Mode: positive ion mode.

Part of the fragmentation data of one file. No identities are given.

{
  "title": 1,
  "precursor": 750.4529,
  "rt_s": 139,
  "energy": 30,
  "ms2": [[66.995,1],[83.939,1],[95.909,1],[134.058,1],[218.795,1],[292.026,1],[302.303,1],[372.909,1],[434.474,1],[518.280,1],[552.986,1],[580.344,1],[627.856,1],[665.400,3],[750.452,100]]
}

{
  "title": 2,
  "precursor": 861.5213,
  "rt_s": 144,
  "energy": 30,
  "ms2": [[63.084,2],[76.992,2],[110.036,1],[200.866,2],[209.197,2],[209.207,3],[265.112,2],[345.794,2],[776.470,3],[861.519,100]]
}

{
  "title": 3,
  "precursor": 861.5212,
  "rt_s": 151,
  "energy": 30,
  "ms2": [[196.866,2],[209.207,3],[212.234,2],[226.752,2],[232.761,2],[263.084,2],[307.964,2],[469.659,2],[524.125,2],[527.409,2],[556.273,2],[788.470,2],[833.999,2],[861.520,100]]
}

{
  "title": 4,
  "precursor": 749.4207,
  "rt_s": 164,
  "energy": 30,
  "ms2": [[86.060,2],[151.060,5],[209.201,2],[223.972,1],[241.073,2],[408.346,2],[454.013,1],[579.315,8],[664.367,27],[726.962,2],[749.418,100]]
}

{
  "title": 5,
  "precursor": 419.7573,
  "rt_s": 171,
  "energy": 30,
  "ms2": [[86.060,100],[98.060,3],[112.076,4],[129.069,3],[138.091,3],[154.086,4],[162.091,3],[176.106,7],[232.132,4],[257.157,3],[261.159,9],[270.164,18],[312.690,11],[377.229,3],[410.274,4],[410.750,13],[411.253,5],[419.756,39]]
}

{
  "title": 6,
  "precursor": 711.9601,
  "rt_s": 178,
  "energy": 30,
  "ms2": [[98.060,3],[128.070,3],[156.102,3],[195.113,4],[222.155,4],[235.162,4],[281.175,3],[290.696,4],[303.704,4],[680.425,4],[688.936,9],[689.440,9],[689.942,3],[694.440,3],[702.449,3],[702.952,23],[703.453,7],[711.959,100]]
}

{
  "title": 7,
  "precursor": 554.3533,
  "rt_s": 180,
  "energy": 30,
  "ms2": [[128.070,5],[144.091,8],[156.101,22],[195.112,4],[268.167,5],[298.694,7],[356.230,5],[462.970,5],[520.332,5],[522.829,6],[531.325,24],[531.830,10],[542.345,5],[544.842,5],[548.020,17],[548.350,42],[548.685,30],[554.355,100]]
}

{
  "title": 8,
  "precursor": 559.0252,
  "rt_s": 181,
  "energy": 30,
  "ms2": [[128.070,16],[138.091,11],[156.102,28],[164.106,10],[195.113,7],[235.958,8],[275.175,9],[281.175,8],[363.191,8],[460.006,7],[464.747,10],[536.351,10],[549.862,7],[550.363,24],[552.691,10],[553.021,48],[553.355,50],[559.026,100]]
}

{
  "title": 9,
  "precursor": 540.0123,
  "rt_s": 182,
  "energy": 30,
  "ms2": [[112.076,7],[144.091,9],[157.099,9],[164.107,7],[195.112,8],[268.167,8],[327.204,14],[335.876,7],[336.708,8],[364.228,8],[442.946,6],[527.998,6],[528.333,6],[528.667,6],[533.673,39],[534.006,47],[534.338,19],[540.011,100]]
}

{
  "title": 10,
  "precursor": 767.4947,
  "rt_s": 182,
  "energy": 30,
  "ms2": [[124.075,3],[136.075,4],[156.101,4],[195.113,4],[222.153,4],[235.161,5],[248.169,3],[290.695,6],[303.702,4],[359.238,4],[414.771,5],[715.960,5],[744.473,9],[744.970,11],[749.974,4],[757.978,4],[758.486,27],[767.493,100]]
}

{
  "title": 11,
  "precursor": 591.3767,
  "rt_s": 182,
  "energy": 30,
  "ms2": [[128.071,6],[138.091,4],[144.091,4],[156.102,9],[157.100,3],[195.113,3],[268.168,3],[393.252,3],[576.696,3],[579.700,4],[584.709,6],[585.044,25],[585.372,30],[585.711,21],[586.015,4],[586.376,5],[586.625,4],[591.378,100]]
}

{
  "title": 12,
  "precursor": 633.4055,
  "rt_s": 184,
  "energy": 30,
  "ms2": [[131.085,2],[138.091,4],[144.091,2],[156.102,7],[164.107,2],[190.123,2],[195.113,5],[391.920,2],[604.722,2],[618.393,4],[621.062,3],[621.732,2],[624.402,2],[624.892,5],[627.065,25],[627.401,33],[627.738,15],[633.404,100]]
}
